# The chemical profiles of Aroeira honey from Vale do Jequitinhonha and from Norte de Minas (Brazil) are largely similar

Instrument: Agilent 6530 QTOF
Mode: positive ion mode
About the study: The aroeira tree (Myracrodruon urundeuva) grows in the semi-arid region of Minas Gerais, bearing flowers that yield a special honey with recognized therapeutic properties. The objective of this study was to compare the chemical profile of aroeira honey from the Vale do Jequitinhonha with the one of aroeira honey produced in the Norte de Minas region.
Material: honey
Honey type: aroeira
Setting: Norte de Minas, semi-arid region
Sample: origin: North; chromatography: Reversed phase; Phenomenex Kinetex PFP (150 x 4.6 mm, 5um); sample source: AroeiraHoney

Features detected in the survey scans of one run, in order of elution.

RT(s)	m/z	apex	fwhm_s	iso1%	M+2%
225	247.080	1.6e3	7	-	-
225	174.969	1.6e3	31	-	-
225	129.056	1.3e3	11	-	-
225	303.146	1.1e3	35	-	-
226	122.097	2.9e3	6	-	-
226	265.024	2.1e3	19	-	-
226	228.084	2.0e3	9	-	-
226	142.087	1.2e3	11	-	-
226	107.069	1.1e3	6	-	-
226	179.070	1.1e3	7	-	-
226	150.027	4.8e3	12	-	-
226	128.952	2.0e3	10	-	-
226	329.171	1.7e3	13	-	-
226	161.062	1.3e3	6	-	-
226	255.271	1.1e3	7	-	-
226	111.044	1.1e3	10	-	-
227	121.029	2.8e3	16	-	-
227	159.000	1.9e3	3	-	-
227	146.083	1.8e3	10	-	-
227	265.026	1.6e3	9	-	-
227	186.969	1.3e3	19	-	-
227	114.996	1.1e3	5	-	-
227	297.240	1.6e3	25	-	-
227	126.969	1.5e3	19	-	-
227	348.963	1.3e3	32	-	-
228	126.949	1.6e3	5	-	-
229	414.270	2.0e3	25	-	-
229	142.945	1.2e3	10	-	-
229	113.063	1.1e3	6	-	-
229	294.098	1.4e3	5	-	-
229	383.151	1.3e3	4	-	-
230	279.161	1.3e3	12	-	-
230	261.131	1.3e3	8	-	-
230	353.302	1.2e3	35	-	-
230	187.021	1.2e3	11	-	-
230	233.137	1.1e3	23	-	-
232	311.005	1.2e3	6	-	-
232	169.008	1.2e3	22	-	-
232	186.112	1.8e3	12	-	-
233	174.992	3.2e3	23	-	-
